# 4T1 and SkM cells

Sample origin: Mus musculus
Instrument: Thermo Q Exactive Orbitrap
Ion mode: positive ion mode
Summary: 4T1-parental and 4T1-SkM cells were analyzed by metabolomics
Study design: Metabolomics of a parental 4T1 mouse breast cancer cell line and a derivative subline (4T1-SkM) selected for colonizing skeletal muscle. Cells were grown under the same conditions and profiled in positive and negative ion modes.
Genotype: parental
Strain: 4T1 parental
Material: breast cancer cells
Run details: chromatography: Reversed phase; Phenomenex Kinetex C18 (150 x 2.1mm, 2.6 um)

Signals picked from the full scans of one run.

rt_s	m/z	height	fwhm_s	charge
104	705.139	8.3e5	1	-
104	650.975	6.6e5	1	-
104	704.971	6.5e5	1	3
104	769.060	6.3e5	1	-
104	769.242	5.9e5	2	-
104	322.222	5.6e5	1	-
104	769.334	5.6e5	1	-
104	651.129	5.5e5	1	-
104	651.052	5.4e5	2	-
104	705.390	5.3e5	1	-
104	846.067	5.1e5	1	-
104	705.473	4.9e5	1	-
104	650.898	4.9e5	1	-
104	245.186	7.5e5	1	1
105	246.206	4.9e5	1	-
106	130.159	1.3e7	2	1
106	114.091	2.1e6	2	1
106	115.964	6.6e5	10	-
106	102.034	1.3e7	54	-
106	81.520	1.2e6	5	-
106	102.535	1.1e6	54	-
106	124.087	7.8e5	11	1
106	149.023	7.6e5	3	1
106	186.981	5.9e5	9	-
106	170.117	3.2e6	1	1
106	188.128	2.2e6	1	-
106	97.991	1.4e6	51	-
106	210.110	1.1e6	1	-
106	142.123	9.7e5	1	-
106	167.999	6.9e5	6	-
106	259.165	5.5e5	1	-
106	233.186	5.1e5	1	-
107	111.519	8.4e5	5	-
107	111.020	1.9e7	5	-
107	112.018	7.3e6	5	-
107	156.991	5.8e6	8	1
107	110.020	4.9e6	6	-
107	139.018	4.9e6	6	1
107	111.522	1.7e6	5	-
107	184.986	1.6e6	9	-
107	90.507	1.0e6	5	-
107	195.993	6.7e5	5	-
107	112.520	5.7e5	4	-
107	331.259	5.2e5	1	-
107	91.505	4.6e5	5	-
107	226.012	4.4e5	4	-
107	122.547	4.1e6	7	-
107	139.988	3.7e6	6	1
107	154.990	2.3e6	9	-
107	109.522	1.7e6	5	-
107	181.014	1.2e6	10	1
107	113.017	9.2e5	5	-
107	212.143	8.1e5	74	1
107	223.988	7.7e5	5	-
107	315.143	6.9e5	1	-
107	198.017	6.9e5	8	-
107	153.993	6.6e5	5	-
107	180.044	5.5e5	8	1
107	375.285	5.4e5	1	-
108	102.091	6.3e5	7	-
108	135.080	4.5e7	2	1
108	316.175	2.5e7	2	1
108	415.211	1.1e7	1	1
108	129.055	5.2e6	2	1
108	614.317	4.8e6	1	1
108	476.179	3.1e6	1	2
108	467.192	2.9e6	1	2
108	281.138	2.2e6	2	1
108	132.081	1.7e6	1	1
108	326.108	1.3e6	1	2
108	616.264	1.0e6	1	-
108	625.250	1.0e6	1	-
108	475.179	7.1e5	1	2
108	91.054	6.5e5	1	-
108	337.104	5.9e5	2	-
108	203.107	4.4e5	1	-
109	83.060	1.5e8	12	1
109	299.149	1.2e8	2	1
109	165.076	3.6e7	2	1
109	321.130	2.2e7	2	1
109	619.272	1.2e7	1	1
109	344.206	7.8e6	2	1
109	107.085	5.9e6	2	1
109	119.085	5.0e6	2	1
109	327.108	4.9e6	1	2
109	318.122	3.9e6	1	2
109	147.065	3.8e6	2	1
109	189.565	3.6e6	2	2
109	210.078	3.3e6	2	2
109	219.064	2.1e6	2	2
109	328.105	1.6e6	1	2
109	262.022	1.5e6	2	-
109	176.107	1.4e6	2	1
109	183.086	1.3e6	1	-
109	198.551	1.2e6	2	2
109	84.057	1.2e6	3	1
109	105.070	9.3e5	2	1
109	220.062	7.3e5	2	2
109	264.017	6.3e5	2	-
109	85.028	5.7e5	2	-
109	171.149	5.1e5	74	-
109	173.096	5.1e5	1	-
109	325.610	5.0e5	1	-
109	172.133	1.4e6	1	1
109	174.185	5.6e6	1	1
110	322.258	4.8e5	1	-
110	218.211	8.3e6	2	1
110	234.206	4.6e6	1	1
110	278.232	4.3e6	1	1
110	262.237	3.1e6	2	1
110	90.507	8.9e5	4	-
110	306.263	6.1e5	2	1
110	131.533	5.5e6	10	-
110	74.096	4.8e6	12	1
110	132.531	2.2e6	6	-
111	227.154	6.0e5	2	1
111	198.149	7.6e5	1	-
111	216.159	6.0e5	1	-
111	132.035	5.2e5	6	-
112	90.507	5.9e5	3	-
113	84.057	1.1e6	9	-
113	230.175	9.6e5	1	-
113	212.164	9.2e5	1	-
114	97.076	1.6e6	10	1
114	114.073	1.0e6	8	1
114	105.042	9.1e5	10	-
114	544.339	5.7e5	2	1
114	101.071	4.8e5	13	-
115	183.078	8.9e5	1	-
115	232.190	4.7e5	1	-
115	315.228	5.0e5	1	-
116	244.190	4.2e6	1	1
116	226.180	3.1e6	1	1
116	289.248	5.2e5	1	-
116	306.263	2.3e6	2	1
117	202.216	5.2e6	2	1
117	290.268	2.7e6	2	1
117	262.237	2.5e6	2	1
117	302.305	4.7e5	5	1
117	760.585	5.2e5	10	1
117	246.242	5.1e6	3	1
122	228.196	1.9e6	2	1
123	846.442	5.8e5	1	1
123	119.085	4.6e5	2	1
124	415.211	5.4e6	2	1
124	437.193	8.1e5	4	1
125	158.154	7.6e5	2	1
126	432.238	1.6e6	2	1
126	460.269	1.0e6	2	1
130	288.253	4.5e5	2	1
136	338.341	5.7e5	3	1
153	104.107	4.9e5	11	1
168	104.107	6.1e5	2	1
225	104.107	4.9e5	4	1
227	226.951	7.9e6	1	-
227	90.977	6.0e6	1	-
227	274.273	5.6e6	2	1
227	158.964	3.3e6	1	-
227	230.248	2.8e6	3	1
227	89.068	2.5e6	2	-
227	69.045	2.1e6	2	-
227	318.300	1.1e6	3	-
227	216.922	7.9e5	2	-
227	113.071	6.2e5	2	-
227	80.948	5.8e5	1	-
227	340.282	5.7e5	1	1
227	296.256	4.5e5	1	1
227	384.308	4.5e5	2	-
227	105.042	1.4e7	2	1
227	124.087	1.1e7	2	1
227	247.166	6.8e6	2	1
227	101.071	4.9e6	2	1
227	242.925	5.1e5	1	-
228	74.096	5.1e7	2	1
228	97.076	1.2e6	11	-
228	122.096	1.1e6	2	-
228	306.894	8.5e5	1	-
228	165.113	5.1e5	3	-
228	91.504	6.5e6	1	-
228	153.139	5.6e6	3	1
228	111.020	2.8e8	2	-
228	131.533	1.4e8	2	-
228	112.018	1.1e8	2	-
228	132.531	6.0e7	2	-
228	184.985	4.8e7	2	1
228	111.522	2.1e7	2	-
228	90.507	1.8e7	2	-
228	226.012	1.8e7	2	1
228	132.035	1.5e7	2	-
228	144.982	1.4e7	2	1
228	133.530	7.9e6	2	-
228	112.519	7.5e6	2	-
228	133.033	5.4e6	2	-
228	114.017	4.0e6	2	-
228	332.916	3.8e6	1	-
228	334.911	2.9e6	1	-
228	112.518	2.4e6	2	-
228	314.943	2.3e6	2	-
228	150.128	2.2e6	3	1
228	132.032	2.0e6	2	-
